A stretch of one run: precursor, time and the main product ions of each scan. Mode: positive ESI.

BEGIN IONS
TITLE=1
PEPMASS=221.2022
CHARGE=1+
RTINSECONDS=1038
109.1386 6
123.0205 5
125.0481 11
133.1155 8
161.0878 11
162.1290 9
163.1510 16
175.1803 23
177.1905 6
179.1228 16
185.0526 4
193.1782 18
203.1128 100
204.1418 26
END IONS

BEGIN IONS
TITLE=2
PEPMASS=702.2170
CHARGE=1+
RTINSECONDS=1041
309.2427 7
353.1908 9
459.1672 6
503.3166 36
571.4857 7
572.3447 8
582.0617 7
617.3387 26
618.1971 10
621.1256 6
638.9278 11
641.8578 15
642.5521 14
643.3893 10
644.3105 7
683.7307 17
684.6088 50
685.6110 100
END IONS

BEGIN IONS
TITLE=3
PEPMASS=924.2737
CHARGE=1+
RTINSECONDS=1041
149.0458 10
207.0325 4
221.0836 6
223.0644 11
225.0436 11
267.0001 11
281.0523 23
285.0110 29
299.0633 19
341.0193 39
355.0714 100
359.0305 31
371.1020 4
415.0411 5
429.0919 11
652.7939 2
659.2485 2
887.7911 2
END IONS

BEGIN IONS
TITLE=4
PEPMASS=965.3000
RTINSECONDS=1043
479.2703 28
517.4292 30
574.4912 31
738.1015 35
790.0235 31
844.8021 54
877.3969 100
879.5490 31
880.9057 29
900.6436 52
901.3347 29
902.7089 41
905.4382 81
929.3167 68
933.9169 44
946.9050 55
947.7964 100
948.8241 54
END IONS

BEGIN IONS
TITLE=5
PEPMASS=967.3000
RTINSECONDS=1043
353.3365 81
601.5599 100
607.7145 58
615.4605 63
623.5886 71
637.0482 92
709.4485 57
721.8914 54
777.8015 76
824.3584 65
847.6002 65
862.8184 77
882.5851 54
887.4208 51
895.6709 67
906.8210 83
908.7109 81
932.5047 60
END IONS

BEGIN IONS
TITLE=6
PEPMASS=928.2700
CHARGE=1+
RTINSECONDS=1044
355.0943 6
356.1092 8
357.1282 11
358.1103 4
371.1425 4
373.1423 8
429.1166 8
430.0564 7
431.0845 20
432.0826 9
433.1821 8
447.1212 6
449.1904 3
505.1381 4
653.1213 3
877.2484 4
891.4540 8
893.0895 100
END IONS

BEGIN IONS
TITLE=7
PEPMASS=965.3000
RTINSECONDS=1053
677.3577 21
763.3333 16
771.4926 23
799.0962 25
815.2623 20
880.2189 51
881.1155 18
891.6432 24
904.5215 22
905.8635 24
921.2314 41
922.6617 17
929.1632 26
929.8530 29
946.4098 18
947.1688 26
947.7843 100
948.7593 45
END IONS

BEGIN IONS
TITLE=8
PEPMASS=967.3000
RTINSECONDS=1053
363.2943 30
419.3879 35
597.1664 28
651.4095 47
759.0518 40
793.4662 35
851.5720 39
869.8804 52
881.7050 76
883.9742 34
904.2823 53
907.3226 100
908.0819 36
922.9177 39
925.7618 76
931.4894 58
949.6017 45
950.5027 34
END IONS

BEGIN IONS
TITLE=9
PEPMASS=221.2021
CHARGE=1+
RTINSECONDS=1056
111.0858 6
125.1043 8
133.1361 6
147.1143 6
161.0840 32
163.1598 25
165.0932 9
175.2026 17
179.0406 7
193.2186 21
203.0956 100
204.1393 15
END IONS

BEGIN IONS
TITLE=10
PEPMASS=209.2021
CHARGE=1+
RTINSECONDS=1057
111.1265 3
113.1034 5
124.0190 24
135.0708 7
139.1586 21
149.1164 48
150.9666 12
153.1854 13
163.2111 10
166.1956 3
167.0752 38
182.2033 59
191.0926 100
192.2002 27
END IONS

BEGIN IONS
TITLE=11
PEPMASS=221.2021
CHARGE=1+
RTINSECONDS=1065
113.0529 1
125.1167 1
133.1753 1
136.1059 1
151.1948 1
161.1573 2
163.0979 2
165.1832 1
175.2126 1
179.1775 3
193.1039 1
203.1689 11
204.2079 2
221.2053 100
END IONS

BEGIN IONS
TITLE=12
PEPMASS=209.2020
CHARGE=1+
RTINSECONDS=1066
121.1224 4
125.1469 2
133.1324 5
135.1215 7
139.0920 32
149.0275 54
151.0884 9
163.1861 13
167.0706 38
168.1139 3
177.1534 4
182.2098 63
190.0014 2
191.1256 100
192.1443 17
END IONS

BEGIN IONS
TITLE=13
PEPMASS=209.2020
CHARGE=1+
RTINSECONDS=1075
113.0592 5
124.1369 16
125.1338 6
133.0231 3
135.1472 7
139.1538 36
149.0847 58
151.1865 15
152.1309 49
163.2042 11
167.0953 43
177.1725 3
181.1493 3
182.2121 90
191.0811 100
192.1974 30
END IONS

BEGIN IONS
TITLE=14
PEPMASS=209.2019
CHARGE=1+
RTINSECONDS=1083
113.0631 4
121.1302 9
133.1252 7
135.1742 5
138.1776 4
139.1472 26
149.0756 55
151.0811 18
152.1310 32
153.0690 17
163.1858 9
166.2180 13
167.1727 30
173.2244 6
181.1702 5
182.2203 64
191.1153 100
192.1731 24
END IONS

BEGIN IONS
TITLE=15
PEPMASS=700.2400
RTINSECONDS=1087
146.1784 3
149.0452 4
181.8804 3
223.0640 17
225.0450 5
281.0517 17
285.0111 11
297.0831 6
299.0638 16
312.3026 3
341.0189 25
355.0715 100
359.0303 17
371.1031 13
411.7292 3
429.0905 18
529.1129 3
652.6529 3
END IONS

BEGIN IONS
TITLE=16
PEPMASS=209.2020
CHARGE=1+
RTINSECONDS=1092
109.1202 4
113.0961 5
123.1268 2
139.1564 21
149.1424 42
151.1946 8
152.1990 36
153.1789 15
166.2001 7
167.1712 36
168.0644 5
180.9958 5
191.1618 100
192.1206 23
END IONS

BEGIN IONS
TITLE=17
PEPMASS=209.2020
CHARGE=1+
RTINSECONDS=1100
109.1346 3
121.1591 5
123.1014 5
124.0969 12
125.0749 4
126.1316 3
137.1358 4
149.0384 56
151.1380 14
152.1317 43
163.0826 10
167.0803 35
173.1775 4
181.1499 6
182.2198 61
191.1711 100
206.2240 3
END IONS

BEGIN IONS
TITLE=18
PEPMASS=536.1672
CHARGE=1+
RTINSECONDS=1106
147.0665 13
149.0457 48
167.0562 6
207.0330 1
221.0855 13
223.0648 11
225.0440 4
239.0963 4
281.0526 100
297.0838 2
299.0632 69
326.9675 12
341.0194 16
344.9781 16
355.0714 3
359.0304 11
415.0389 52
503.1098 3
END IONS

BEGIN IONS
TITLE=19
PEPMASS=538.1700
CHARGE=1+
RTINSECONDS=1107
147.0664 21
149.0455 83
151.0422 21
221.0852 15
223.0664 13
281.0524 93
282.0529 43
283.0497 100
299.0628 66
300.0633 30
301.0604 73
328.9651 15
343.0168 25
346.9755 24
361.0279 13
415.0385 14
416.0393 16
417.0364 84
END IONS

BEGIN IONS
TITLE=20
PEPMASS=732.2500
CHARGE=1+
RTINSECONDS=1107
163.0611 4
223.0645 1
237.0804 100
238.0809 27
239.0770 31
311.0995 4
312.1001 2
313.0971 3
END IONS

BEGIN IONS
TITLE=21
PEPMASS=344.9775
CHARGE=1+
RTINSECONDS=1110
137.0976 12
151.1808 15
197.0611 16
229.2519 20
241.3056 12
263.0844 22
271.1974 60
281.1469 12
285.0412 16
287.1564 14
299.1667 11
301.2352 21
303.2739 28
309.1542 24
317.1530 20
327.2791 100
328.2144 67
329.1030 13
END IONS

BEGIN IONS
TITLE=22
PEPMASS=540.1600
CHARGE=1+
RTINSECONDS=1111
147.0664 16
149.0457 60
150.0446 15
151.0422 40
281.0522 28
282.0530 24
283.0499 100
284.0501 33
285.0472 42
299.0628 22
300.0639 22
301.0606 73
302.0606 25
303.0577 30
346.9759 14
417.0363 26
418.0367 23
419.0353 78
END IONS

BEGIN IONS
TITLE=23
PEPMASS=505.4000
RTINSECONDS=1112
147.0663 27
149.0455 99
150.0444 11
151.0423 32
167.0560 13
221.0857 20
281.0523 54
282.0530 20
283.0497 61
299.0634 31
300.0630 16
301.0601 47
328.9651 22
343.0169 26
346.9757 27
361.0276 17
415.0390 12
417.0362 100
END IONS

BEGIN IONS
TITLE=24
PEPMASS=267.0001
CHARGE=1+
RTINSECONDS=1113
123.1432 37
129.1034 7
137.0699 7
139.1326 8
166.2044 7
169.1439 61
171.1210 8
179.1988 15
195.1926 11
203.1796 11
206.2349 8
207.1029 32
209.1192 33
221.2424 6
225.0665 14
231.1967 10
249.2151 100
250.2317 7
END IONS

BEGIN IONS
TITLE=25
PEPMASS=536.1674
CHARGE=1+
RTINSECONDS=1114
147.0664 13
149.0456 49
167.0562 6
221.0855 14
223.0649 10
225.0444 3
239.0962 4
281.0526 100
297.0851 2
299.0632 70
326.9673 12
341.0192 17
344.9781 18
355.0717 3
359.0305 11
399.0046 1
415.0389 52
503.1105 3
END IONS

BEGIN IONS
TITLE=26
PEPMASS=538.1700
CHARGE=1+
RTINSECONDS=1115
147.0663 23
149.0455 80
150.0446 12
151.0422 21
221.0851 18
223.0670 13
281.0525 90
282.0529 40
283.0497 100
299.0626 67
300.0634 30
301.0605 76
328.9652 16
343.0164 21
346.9758 24
361.0280 17
416.0402 13
417.0363 90
END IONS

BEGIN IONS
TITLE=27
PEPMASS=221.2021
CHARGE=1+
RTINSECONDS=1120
161.2108 19
162.0878 9
163.1390 16
175.1358 24
177.1735 8
179.1251 20
193.1763 11
203.1317 100
204.0848 17
END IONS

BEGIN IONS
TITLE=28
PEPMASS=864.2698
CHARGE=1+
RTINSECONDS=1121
149.0462 12
221.0862 7
223.0642 11
225.0432 10
237.0803 59
256.2280 4
266.9998 17
281.0522 29
285.0114 28
299.0633 21
338.9495 4
341.0193 36
355.0716 100
359.0298 34
425.1526 4
429.0893 9
490.9102 4
806.0916 4
END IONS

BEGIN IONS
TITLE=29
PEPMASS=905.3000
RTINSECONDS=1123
465.1943 7
535.1883 9
561.4529 7
670.3030 10
673.4292 8
683.0339 15
707.1609 10
738.2595 8
743.0950 11
816.7932 9
819.9811 21
836.5466 12
845.2255 15
847.2861 14
861.2060 18
868.6166 8
887.7135 100
888.7975 49
END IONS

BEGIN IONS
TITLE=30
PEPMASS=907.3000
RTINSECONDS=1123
397.4055 38
462.9443 41
478.0837 36
496.4930 35
533.1798 100
607.9244 38
630.4262 42
673.6248 57
693.4144 52
789.5222 50
805.3519 49
819.4466 39
822.0895 51
823.2338 63
832.6025 50
847.2094 68
889.6854 44
890.6716 54
END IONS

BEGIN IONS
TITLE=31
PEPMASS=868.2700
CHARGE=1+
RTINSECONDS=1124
355.0961 7
356.0909 11
357.0893 18
358.0895 8
359.1351 4
373.1343 6
431.1696 6
446.1511 5
447.1627 5
505.1363 7
506.1852 5
507.2168 6
579.1915 6
581.0836 8
817.5134 7
818.5391 18
819.2184 100
833.3367 21
END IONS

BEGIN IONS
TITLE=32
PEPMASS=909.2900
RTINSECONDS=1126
206.1671 27
513.3356 28
551.3766 27
597.3456 25
685.3266 23
705.3321 32
759.3812 28
767.3595 22
773.4827 20
821.1935 39
824.0264 95
827.1539 24
848.7367 26
849.5522 31
883.0606 42
890.8250 100
891.7140 98
894.9147 33
END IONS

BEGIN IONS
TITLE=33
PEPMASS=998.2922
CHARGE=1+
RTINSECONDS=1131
147.0664 4
149.0453 16
167.0568 2
207.0335 4
221.0854 7
223.0645 12
225.0443 11
267.0003 20
281.0521 34
285.0110 39
299.0631 27
341.0191 49
344.9792 3
355.0713 100
359.0300 35
371.1033 6
415.0399 6
429.0899 11
END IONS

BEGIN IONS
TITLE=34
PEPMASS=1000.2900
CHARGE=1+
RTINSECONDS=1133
149.0455 25
223.0648 13
225.0438 18
267.0004 23
281.0525 46
282.0516 11
285.0108 44
286.0110 13
299.0628 26
341.0195 48
342.0196 22
343.0166 19
355.0713 100
356.0720 52
357.0690 48
359.0301 39
360.0294 15
361.0264 15
END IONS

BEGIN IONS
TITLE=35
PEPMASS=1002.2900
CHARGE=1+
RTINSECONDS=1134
149.0453 36
266.9994 20
281.0509 35
283.0500 32
285.0100 46
286.0116 21
287.0068 35
299.0652 22
300.0609 23
341.0186 44
342.0181 43
343.0178 34
355.0717 90
356.0721 63
357.0688 100
358.0702 24
359.0351 25
361.0291 30
END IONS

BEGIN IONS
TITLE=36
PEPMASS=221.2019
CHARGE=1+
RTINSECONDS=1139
123.1476 5
133.1457 6
139.1660 6
159.1527 4
161.1668 30
162.0182 5
163.1841 15
164.1059 8
175.2238 24
179.1826 16
193.1071 22
203.1773 100
204.1220 17
END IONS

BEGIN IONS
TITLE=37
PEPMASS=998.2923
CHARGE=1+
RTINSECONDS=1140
147.0677 3
149.0457 19
207.0323 7
221.0836 5
223.0644 9
225.0444 14
266.9996 18
281.0524 38
285.0111 37
299.0624 30
324.9897 5
341.0191 53
355.0712 100
359.0300 35
371.1073 4
415.0409 7
429.0891 13
529.4581 3
END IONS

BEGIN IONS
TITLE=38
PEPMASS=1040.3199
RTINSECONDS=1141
457.2637 46
653.9530 26
715.2273 28
722.3761 34
855.0808 31
901.8699 50
913.0343 28
949.3190 41
951.2539 29
954.5417 27
955.4796 27
970.2640 31
980.1852 75
981.8627 32
987.8810 39
993.0595 37
1018.2504 40
1022.0569 100
END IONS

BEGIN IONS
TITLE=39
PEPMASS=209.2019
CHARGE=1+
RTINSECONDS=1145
83.1135 5
111.1069 3
135.1382 6
139.1153 33
149.0685 54
151.1836 8
152.1667 56
153.1686 20
163.1779 10
167.0316 51
182.2212 55
191.1006 100
192.2137 25
END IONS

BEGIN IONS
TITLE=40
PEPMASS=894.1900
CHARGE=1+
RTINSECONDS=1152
757.0636 4
771.0894 2
787.1373 1
809.2239 2
833.8856 1
845.0752 31
857.6700 2
859.0921 100
861.0975 19
876.3547 11
877.1690 80
878.5344 2
END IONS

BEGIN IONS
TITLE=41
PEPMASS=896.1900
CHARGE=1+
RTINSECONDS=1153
759.2215 4
773.2704 1
789.1815 3
811.1026 3
836.4562 2
846.5670 6
847.2292 34
860.4749 20
861.2638 98
862.4723 2
863.3206 17
877.8765 5
879.1582 100
880.3395 3
882.3519 1
END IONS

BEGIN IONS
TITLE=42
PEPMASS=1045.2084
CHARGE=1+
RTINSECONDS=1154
683.9489 5
767.6075 4
907.1888 8
928.1401 4
958.2256 4
961.2540 14
983.5003 6
985.9633 5
995.1718 100
1000.5201 6
1002.1068 4
1004.6093 5
1010.1472 12
1011.1981 80
1012.0700 4
1014.9626 4
1028.1008 9
1029.3058 10
END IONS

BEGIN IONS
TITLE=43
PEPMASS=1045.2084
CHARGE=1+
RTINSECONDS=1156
817.1097 5
859.4038 6
879.5022 5
906.2688 5
944.1494 6
960.3699 15
962.5572 7
982.3826 6
985.5375 23
987.0255 7
994.2312 100
1001.1001 8
1009.1921 12
1010.3021 67
1012.3564 7
1015.2112 13
1026.6738 7
1027.8390 17
END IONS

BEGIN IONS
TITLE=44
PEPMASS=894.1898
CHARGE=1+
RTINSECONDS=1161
757.2280 1
771.1188 4
785.5815 1
787.1169 25
809.4585 3
833.6312 1
834.5573 2
845.1111 8
857.8983 1
859.1570 12
861.1906 3
875.7162 8
877.0529 100
877.8658 5
END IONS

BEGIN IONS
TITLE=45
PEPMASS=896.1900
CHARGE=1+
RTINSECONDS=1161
764.5701 1
773.1107 6
787.1889 2
788.1615 5
789.1443 26
791.6795 1
810.8458 2
811.5175 2
838.2479 1
846.6443 2
847.2654 4
852.3098 1
861.1215 8
863.1434 3
865.2996 1
878.3674 31
879.1407 100
881.5640 2
END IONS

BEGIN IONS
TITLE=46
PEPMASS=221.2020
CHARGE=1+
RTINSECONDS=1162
109.1033 6
111.1276 5
133.1423 14
135.1758 8
162.1127 7
175.1436 15
180.0421 5
193.1235 18
203.1487 100
204.1688 21
END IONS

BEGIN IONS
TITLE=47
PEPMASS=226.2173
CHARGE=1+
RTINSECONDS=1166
85.1157 3
100.1204 79
136.1220 4
137.1562 2
140.1657 9
141.0757 45
150.1515 22
152.1307 4
154.1730 2
165.1598 5
166.1020 98
167.1747 100
169.1793 12
180.1680 8
184.1553 9
198.1646 3
208.1101 47
209.1574 13
END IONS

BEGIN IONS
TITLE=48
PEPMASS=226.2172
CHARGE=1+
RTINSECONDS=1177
98.0840 3
100.1389 85
123.1317 15
126.1183 3
136.1100 5
140.1806 6
143.1786 3
150.1634 32
152.1962 4
166.1415 82
167.1893 100
180.1707 8
182.1833 2
185.0511 2
190.2130 3
208.2114 36
209.2393 18
END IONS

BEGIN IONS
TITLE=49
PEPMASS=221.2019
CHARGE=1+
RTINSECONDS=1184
109.0861 6
125.0423 6
147.1417 6
151.1158 8
161.1194 19
163.1932 20
175.1191 24
179.0827 20
193.1177 13
203.1570 100
204.1869 23
END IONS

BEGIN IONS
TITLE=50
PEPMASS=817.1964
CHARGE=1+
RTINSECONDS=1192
133.0860 71
145.1933 35
159.9476 34
177.8768 49
214.9529 35
233.9237 39
276.7619 36
283.7940 38
476.0739 36
527.9874 37
637.0849 55
728.9236 100
798.5738 56
END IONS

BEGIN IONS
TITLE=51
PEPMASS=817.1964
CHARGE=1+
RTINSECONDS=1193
371.2817 13
547.4130 13
623.1631 27
697.1708 51
701.2260 9
711.1307 94
726.5575 23
727.2144 65
729.2128 17
732.0936 24
756.9338 15
757.6820 22
759.3209 15
773.1251 18
785.2032 55
799.0651 54
799.7400 100
800.8225 62
END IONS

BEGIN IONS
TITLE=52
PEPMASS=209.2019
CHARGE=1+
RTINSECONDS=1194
111.1265 1
113.1093 1
123.0848 2
124.0965 7
133.1527 1
138.0867 2
147.1771 1
149.0500 18
151.1726 5
152.1756 17
153.1816 4
168.0728 3
181.0797 2
191.0500 37
209.1980 100
END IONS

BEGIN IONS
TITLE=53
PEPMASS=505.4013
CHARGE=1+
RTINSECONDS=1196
281.1176 20
371.3033 10
385.1221 15
419.9827 12
421.1065 26
428.2033 13
429.2803 21
431.3192 19
444.3303 11
445.2486 37
447.1063 21
459.4172 12
461.1654 14
469.5060 11
470.2742 10
487.4260 100
488.3071 29
497.1049 92
END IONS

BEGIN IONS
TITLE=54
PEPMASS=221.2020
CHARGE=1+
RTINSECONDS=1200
113.0720 12
123.1358 6
161.0348 13
162.1357 5
163.2053 16
164.2145 6
165.1316 19
179.1778 16
193.1898 13
203.1159 100
204.1795 25
END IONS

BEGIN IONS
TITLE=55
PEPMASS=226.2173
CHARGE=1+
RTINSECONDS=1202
99.0140 3
100.1165 97
122.0960 3
127.0962 4
140.0831 3
150.1777 23
166.1184 100
169.1955 3
180.1722 6
208.2398 30
209.2087 18
END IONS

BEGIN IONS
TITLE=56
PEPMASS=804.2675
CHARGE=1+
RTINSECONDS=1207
207.0620 1
237.0739 18
311.0671 2
355.0857 1
371.0558 1
385.0828 1
459.1102 1
533.1194 2
754.6027 18
755.2313 100
END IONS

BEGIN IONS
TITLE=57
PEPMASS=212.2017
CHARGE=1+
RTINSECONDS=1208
81.0981 5
100.1214 100
100.9301 5
111.0824 4
127.0194 9
136.1824 9
138.1442 8
140.1561 5
142.1844 5
148.0935 5
152.1505 44
168.2166 2
170.1755 16
182.1360 3
193.2419 5
194.1227 61
195.1087 38
END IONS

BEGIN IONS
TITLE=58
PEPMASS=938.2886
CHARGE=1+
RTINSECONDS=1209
147.0652 4
149.0454 13
221.0854 8
223.0647 11
225.0438 10
237.0802 69
239.0959 2
267.0002 15
281.0525 31
285.0107 34
299.0623 18
311.1012 4
341.0191 45
355.0711 100
359.0300 33
371.1026 4
415.0383 5
429.0904 13
END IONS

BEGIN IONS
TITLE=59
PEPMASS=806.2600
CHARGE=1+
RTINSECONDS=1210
163.0612 4
223.0655 2
237.0803 100
238.0809 28
239.0767 26
311.0993 5
312.0992 2
313.0960 2
END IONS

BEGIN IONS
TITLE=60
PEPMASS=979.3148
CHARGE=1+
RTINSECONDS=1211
248.2650 30
530.9730 33
817.3422 31
847.5054 30
858.6072 29
863.2624 56
877.8912 54
889.7237 27
894.0474 100
894.7527 31
916.0450 29
919.5289 59
920.5143 42
921.4607 32
935.2015 41
943.8697 86
961.0044 49
961.8679 69
END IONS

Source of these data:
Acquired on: LTQ Velos ETD
Sample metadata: method: lipidomics LC-MS/MS positive mode; run type: blank
Project: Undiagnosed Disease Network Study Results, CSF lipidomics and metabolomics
